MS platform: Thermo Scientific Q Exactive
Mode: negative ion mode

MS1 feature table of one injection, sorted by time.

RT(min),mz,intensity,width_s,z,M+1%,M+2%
2.26,199.007,1.4e5,6,-,-,-
2.26,406.242,1.4e5,5,1,29,-
2.26,301.627,1.2e5,7,2,32,-
2.26,399.157,8.5e4,4,-,-,-
2.26,213.011,8.5e4,6,-,-,-
2.26,450.301,7.9e4,5,1,32,-
2.27,386.273,2.4e5,5,1,21,-
2.27,404.226,1.0e5,5,1,35,-
2.27,389.175,1.0e5,6,-,-,-
2.28,269.212,1.8e5,7,1,19,-
2.28,269.118,1.3e5,6,-,-,-
2.28,384.257,8.9e4,6,-,-,-
2.28,271.228,4.0e5,5,1,19,-
2.28,137.024,2.9e5,7,-,-,-
2.28,343.169,1.8e5,7,1,27,-
2.29,93.034,1.8e5,6,-,-,-
2.29,428.316,1.3e5,5,1,36,-
2.29,414.304,1.0e5,5,1,35,-
2.29,296.606,2.9e5,11,2,43,-
2.29,358.242,1.9e5,5,-,-,-
2.29,308.635,1.6e5,8,2,44,-
2.29,426.301,1.4e5,6,1,36,-
2.29,416.316,1.3e5,6,1,39,-
2.29,181.087,1.2e5,7,-,-,-
2.30,300.087,9.5e4,7,-,-,-
2.31,592.224,6.2e5,8,1,31,-
2.31,793.501,5.8e5,7,1,51,-
2.31,515.304,4.4e5,7,1,29,-
2.31,402.301,2.9e5,5,-,-,-
2.31,430.184,2.4e5,7,1,30,-
2.31,277.144,2.1e5,6,-,-,-
2.31,356.262,1.9e5,4,-,-,-
2.31,232.023,1.7e5,5,-,-,-
2.31,455.331,8.2e4,5,-,-,-
2.31,767.485,2.2e5,6,-,-,-
2.31,393.373,1.9e5,5,-,-,-
2.31,296.612,1.7e5,7,-,-,-
2.31,473.164,8.6e4,6,-,-,-
2.31,409.404,8.0e4,6,-,-,-
2.32,394.332,1.7e5,5,1,25,-
2.32,370.278,3.5e5,5,-,-,-
2.32,171.012,2.1e5,5,-,-,-
2.32,348.141,1.9e5,4,2,44,-
2.32,365.566,1.4e5,4,1,24,-
2.32,325.216,1.2e5,5,-,-,-
2.32,106.041,9.9e4,3,-,-,-
2.32,314.103,8.9e4,4,-,-,-
2.33,795.516,4.3e5,7,1,53,-
2.33,693.582,2.5e5,3,1,44,-
2.33,403.304,8.4e4,5,-,-,-
2.33,525.251,8.3e4,4,-,-,-
2.33,783.481,8.1e4,4,-,-,-
2.33,360.200,5.8e5,5,1,25,-
2.33,325.311,4.1e5,6,-,-,-
2.33,655.472,3.7e5,3,1,51,-
2.33,379.357,3.6e5,5,1,30,-
2.33,382.332,2.9e5,5,1,27,-
2.33,368.316,2.6e5,5,1,27,-
2.33,392.317,1.5e5,5,-,-,-
2.33,341.003,1.3e5,5,-,-,-
2.33,359.296,1.3e5,4,-,-,-
2.33,355.167,1.2e5,7,-,-,-
2.33,768.489,1.2e5,6,-,-,-
2.33,717.470,1.2e5,4,1,46,-
2.33,195.139,1.1e5,11,-,-,-
2.33,391.358,1.1e5,4,-,-,-
2.33,285.596,9.4e4,4,-,-,-
2.33,222.113,7.9e4,5,-,-,-
2.34,351.326,6.2e5,5,1,23,-
2.34,355.263,5.3e5,4,1,28,10
2.34,743.485,4.5e5,6,1,48,-
2.34,381.373,2.2e5,5,-,-,-
2.34,263.130,1.7e5,4,-,-,-
2.34,361.310,1.4e5,4,-,-,-
2.34,334.282,1.3e5,3,-,-,-
2.34,312.132,1.1e5,4,-,-,-
2.34,365.114,9.9e4,3,-,-,-
2.34,187.107,8.1e4,4,-,-,-
2.34,155.001,7.5e5,39,-,-,-
2.34,294.601,3.6e5,11,-,-,-
2.34,368.262,1.7e5,4,-,-,-
2.34,276.138,1.3e5,3,-,-,-
2.34,469.343,1.2e5,5,-,-,-
2.34,377.341,9.7e4,4,-,-,-
2.34,167.071,8.4e4,4,-,-,-
2.34,297.112,8.2e4,3,-,-,-
2.35,169.087,2.4e5,6,-,-,-
2.35,350.215,1.8e5,4,-,-,-
2.35,357.185,1.8e5,3,-,-,-
2.35,349.310,1.5e5,3,-,-,-
2.35,775.541,8.4e4,4,-,-,-
2.35,354.301,8.1e4,2,-,-,-
2.35,669.284,7.9e4,4,-,-,-
2.35,263.013,7.9e4,3,-,-,-
2.35,772.518,5.8e5,10,-,-,-
2.35,631.472,5.1e5,3,1,48,-
2.35,333.279,4.0e5,6,-,-,-
2.35,335.295,3.8e5,5,-,-,-
2.35,633.487,2.0e5,2,1,54,-
2.35,669.581,1.8e5,3,1,47,-
